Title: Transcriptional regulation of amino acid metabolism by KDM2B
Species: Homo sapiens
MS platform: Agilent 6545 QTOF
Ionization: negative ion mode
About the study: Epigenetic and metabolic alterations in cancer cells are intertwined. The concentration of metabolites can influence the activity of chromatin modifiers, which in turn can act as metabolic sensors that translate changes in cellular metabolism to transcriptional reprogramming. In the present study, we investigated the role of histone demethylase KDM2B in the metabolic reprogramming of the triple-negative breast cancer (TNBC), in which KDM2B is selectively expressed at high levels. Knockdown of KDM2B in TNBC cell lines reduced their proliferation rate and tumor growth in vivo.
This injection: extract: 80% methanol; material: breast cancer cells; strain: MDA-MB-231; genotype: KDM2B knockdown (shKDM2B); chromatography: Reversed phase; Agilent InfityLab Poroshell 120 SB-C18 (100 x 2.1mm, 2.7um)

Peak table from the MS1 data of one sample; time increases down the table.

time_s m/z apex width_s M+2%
622 405.001 4.1e4 112 -
622 253.010 9.3e4 107 -
622 188.932 4.6e4 25 -
623 311.014 5.3e4 37 -
623 257.005 3.9e4 20 -
623 215.092 3.7e4 17 -
623 379.040 4.6e4 8 -
624 452.096 6.4e4 5 -
625 1172.596 4.4e4 5 -
628 409.014 3.7e4 71 -
628 245.102 1.9e5 5 -
628 201.113 9.4e4 6 -
629 365.024 1.1e5 61 -
629 267.010 3.8e4 3 -
629 423.030 3.3e4 32 -
630 769.423 8.4e4 5 -
630 1100.526 4.6e4 5 -
630 189.035 3.8e4 6 -
630 419.017 4.0e4 73 -
630 429.037 3.6e4 4 -
631 375.166 1.7e5 5 -
633 287.031 1.1e5 47 -
634 321.018 1.2e5 80 -
635 331.002 7.0e4 24 -
636 324.017 3.8e4 170 -
637 281.006 5.8e4 41 -
638 258.171 9.1e4 4 -
638 257.139 1.2e5 14 -
639 273.017 3.1e5 218 -
639 409.014 3.9e4 18 -
641 229.144 1.6e5 5 -
641 680.316 5.6e4 5 -
641 511.133 5.0e4 4 -
641 447.012 3.6e4 62 -
642 188.997 4.8e4 6 -
642 880.924 3.6e4 5 -
642 206.988 3.5e4 4 -
643 429.037 4.6e4 3 -
644 255.070 1.7e5 4 -
644 475.183 9.8e4 5 -
644 202.019 4.6e4 14 -
645 384.994 6.7e4 82 -
645 477.038 4.9e4 34 -
645 377.044 4.6e4 67 -
646 333.018 1.4e5 60 -
646 407.035 3.7e4 36 -
646 735.865 9.8e4 5 -
647 229.054 9.4e4 4 -
647 161.044 6.1e4 19 -
647 429.020 3.6e4 3 -
648 281.045 4.8e4 7 -
648 360.239 5.9e4 5 -
648 189.035 5.0e4 9 -
648 154.992 4.3e4 228 -
648 374.990 4.0e4 13 -
648 206.987 3.9e4 4 -
649 365.118 2.6e5 4 -
652 300.992 9.7e4 11 -
652 385.012 6.7e4 4 -
652 238.994 2.1e5 33 -
652 319.038 1.3e5 4 -
652 941.441 5.3e4 4 14
653 325.013 1.0e5 66 -
653 265.995 4.7e4 26 -
653 465.038 3.4e4 2 -
653 222.999 1.1e5 52 -
653 289.011 6.7e4 11 -
653 242.985 6.5e4 44 -
653 461.026 4.1e4 14 -
654 281.045 4.7e4 6 -
655 292.987 8.1e4 26 -
655 228.990 6.2e4 27 -
656 351.009 1.9e5 188 -
656 375.028 4.0e4 6 -
656 461.007 3.7e4 7 -
656 522.100 3.4e4 5 -
656 476.093 2.6e5 5 -
656 254.031 1.3e5 4 -
656 490.088 1.1e5 5 -
656 192.048 1.1e5 4 -
656 367.003 1.0e5 145 -
656 287.031 1.0e5 12 -
656 413.025 9.4e4 147 -
656 723.429 7.8e4 4 -
656 313.012 6.8e4 126 -
656 508.030 6.3e4 5 -
656 267.006 6.1e4 44 -
656 434.992 4.4e4 44 -
656 909.229 4.4e4 3 -
656 492.084 4.2e4 5 -
656 409.051 4.1e4 9 -
656 538.064 3.7e4 4 -
657 526.166 9.8e4 5 -
657 376.134 6.9e4 5 -
657 821.420 5.4e4 4 -
657 171.101 3.3e4 7 -
657 356.024 4.0e4 95 -
658 310.997 1.8e5 41 -
658 365.024 1.2e5 9 -
659 320.998 1.1e5 15 -
659 301.012 9.4e4 15 -
659 224.071 4.6e4 4 -
659 346.056 3.7e4 94 -
659 423.123 6.5e4 4 -
660 343.003 7.3e4 25 -
660 357.102 4.0e4 5 -
660 246.981 1.7e5 33 -
660 255.026 1.4e5 59 -
660 384.994 7.3e4 11 -
660 202.019 4.1e4 5 -
661 353.024 1.0e5 6 -
661 285.016 7.9e4 54 -
662 259.118 3.7e4 7 -
662 461.026 3.5e4 7 -
664 250.994 9.1e4 99 -
664 224.994 7.5e4 99 -
664 418.996 5.7e4 30 -
664 377.025 4.9e4 11 -
665 245.139 1.9e5 5 -
666 245.001 9.4e4 19 -
666 200.997 4.3e4 168 -
666 294.982 2.9e5 21 -
666 236.041 6.7e4 85 -
666 243.160 5.4e4 7 -
666 423.123 4.9e4 4 -
667 259.155 5.5e4 6 -
668 303.008 1.1e5 97 -
668 298.996 6.6e4 66 -
668 227.128 6.2e4 5 -
668 161.044 5.1e4 9 -
669 461.007 4.5e4 9 -
669 459.047 4.4e4 36 -
669 1154.210 4.2e4 4 -
669 157.015 4.3e4 26 -
669 329.160 3.7e4 17 -
670 236.096 1.3e5 7 -
670 288.992 1.0e5 19 -
670 273.135 9.6e4 5 -
670 271.155 4.2e4 19 -
671 197.002 4.3e4 45 -
671 345.156 3.5e4 5 -
672 102.955 1.4e5 454 -
673 377.044 4.4e4 7 -
673 435.028 4.3e4 7 -
674 258.171 1.1e5 5 -
674 344.980 6.5e4 6 -
674 255.160 3.6e4 3 -
675 116.927 1.3e5 6 -
675 281.045 5.6e4 12 -
675 207.004 4.3e4 3 -
676 300.991 1.2e5 27 -
676 186.998 5.3e4 14 -
676 697.872 3.3e4 4 -
676 368.999 1.9e5 103 -
676 267.077 1.8e5 5 -
676 303.054 1.6e5 4 -
676 319.038 1.6e5 28 -
676 120.044 8.9e4 5 -
676 257.003 4.2e4 53 -
676 461.192 3.7e4 14 -
677 431.016 1.2e5 170 -
678 244.985 7.7e4 8 -
678 459.047 4.7e4 5 -
678 347.033 7.8e4 126 -
679 365.024 1.2e5 12 -
679 395.034 6.7e4 99 -
680 376.986 7.8e4 7 -
680 461.007 4.8e4 17 -
681 257.139 2.6e5 5 -
681 399.009 1.2e5 177 -
681 289.009 7.7e4 7 -
681 375.009 4.9e4 7 -
682 333.018 1.3e5 69 -
682 247.028 1.2e5 16 -
682 161.045 6.2e4 22 -
683 365.118 3.0e5 4 -
684 389.182 7.6e4 5 -
684 713.402 7.9e4 4 42
684 187.097 5.6e4 13 -
684 259.118 4.9e4 6 -
685 303.008 1.2e5 78 -
685 320.998 1.1e5 25 -
685 311.013 8.1e4 16 -
685 229.009 7.1e4 12 -
685 245.002 6.6e4 13 -
685 459.047 4.9e4 7 -
685 185.117 4.9e4 6 -
685 287.198 3.4e4 4 -
685 324.993 1.1e5 38 -
685 207.017 4.5e4 5 -
687 117.018 1.4e5 386 -
688 221.129 2.3e5 5 -
688 288.992 9.0e4 8 -
688 267.135 7.1e4 6 -
688 178.123 5.8e4 6 -
688 215.128 5.1e4 4 -
688 483.009 3.8e4 4 -
688 342.007 4.7e4 85 -
689 223.097 2.0e5 5 -
689 267.006 5.9e4 95 -
